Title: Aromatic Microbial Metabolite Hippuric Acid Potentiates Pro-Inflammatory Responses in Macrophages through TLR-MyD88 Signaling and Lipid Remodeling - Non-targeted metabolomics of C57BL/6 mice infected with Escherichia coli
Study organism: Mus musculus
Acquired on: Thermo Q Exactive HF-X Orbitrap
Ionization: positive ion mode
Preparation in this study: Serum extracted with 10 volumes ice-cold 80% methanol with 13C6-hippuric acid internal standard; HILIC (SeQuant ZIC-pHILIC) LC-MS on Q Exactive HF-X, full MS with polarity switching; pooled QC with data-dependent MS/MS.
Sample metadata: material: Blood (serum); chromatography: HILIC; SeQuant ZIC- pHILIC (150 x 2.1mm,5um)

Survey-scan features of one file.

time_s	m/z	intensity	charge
977	542.8581	3.2e5	-
977	268.9028	2.9e5	-
977	292.8828	2.3e5	-
977	440.8390	1.4e5	-
977	146.1656	1.3e5	-
978	105.0427	3.6e6	-
978	396.8491	1.0e6	-
978	312.8926	6.2e5	-
978	502.8138	4.4e5	-
978	224.9129	4.1e5	-
978	186.9185	3.7e5	-
978	568.7857	3.4e5	-
978	374.8931	3.1e5	-
978	252.8904	2.7e5	-
978	144.9240	1.5e5	-
978	212.0878	1.5e5	-
978	358.8545	1.5e5	-
979	146.9259	1.5e6	-
979	228.9102	4.0e5	-
979	228.0072	2.2e5	-
979	648.8225	1.4e5	-
980	59.0607	1.9e6	-
980	80.9540	4.7e5	-
980	203.2235	2.9e5	-
980	145.9311	2.3e5	-
981	146.9321	1.3e5	-
982	61.0400	1.1e6	-
982	122.9458	6.8e5	-
982	478.7950	2.9e5	-
982	408.8196	2.2e5	-
982	518.7880	1.6e5	-
982	176.9666	1.3e5	-
982	584.7592	1.3e5	-
984	172.1336	2.0e6	-
984	372.8306	4.6e5	-
984	412.8229	3.3e5	-
984	104.1073	3.0e5	-
984	252.0468	1.7e5	-
984	268.8643	1.6e5	-
984	350.8484	1.5e5	-
984	272.0334	1.1e5	-
984	412.8489	1.1e5	-
985	118.0866	5.3e6	-
985	266.8661	8.2e5	-
985	306.8585	7.2e5	-
985	162.8999	6.6e5	-
985	232.0409	4.1e5	-
985	342.8477	2.8e5	-
985	428.7971	2.2e5	-
985	351.0999	2.1e5	-
985	424.7935	1.9e5	-
985	494.7690	1.8e5	-
985	328.8664	1.7e5	-
985	464.7864	1.5e5	-
985	426.8564	1.3e5	-
986	250.0514	5.5e6	-
986	160.9018	4.4e6	-
986	200.8944	9.8e5	-
986	280.8734	7.2e5	-
986	302.8554	4.4e5	-
986	388.8042	2.4e5	-
986	358.8219	2.2e5	-
986	81.9881	1.9e5	-
986	317.1154	1.3e5	-
986	444.7709	1.3e5	-
986	202.8925	1.1e5	-
987	79.9899	2.1e6	-
987	243.9811	5.1e5	-
987	322.8325	3.5e5	-
987	216.8683	3.1e5	-
987	198.9233	2.8e5	-
987	212.0895	2.5e5	-
987	284.8381	1.3e5	-
987	209.1905	1.2e5	-
988	194.0850	4.8e6	-
988	94.9299	4.3e6	-
988	64.0160	3.0e6	-
988	61.0400	1.4e6	-
988	96.9280	5.9e5	-
988	138.9198	3.6e5	-
988	374.7959	1.9e5	-
988	404.7783	1.3e5	-
989	124.0972	3.2e6	-
989	318.8293	3.7e5	-
989	216.9257	2.2e5	-
989	288.0073	1.6e5	-
990	214.9276	3.2e6	-
990	176.8758	1.2e6	-
990	296.8474	7.2e5	-
990	282.8400	6.0e5	-
990	338.8065	1.6e5	-
990	390.7699	1.5e5	-
990	440.7679	1.3e5	-
990	136.0761	1.2e5	-
990	208.1548	1.1e5	-
992	274.8654	1.0e6	-
992	334.8032	3.2e5	-
992	178.8738	2.6e5	-
992	298.8141	2.1e5	-
992	276.8636	1.7e5	-
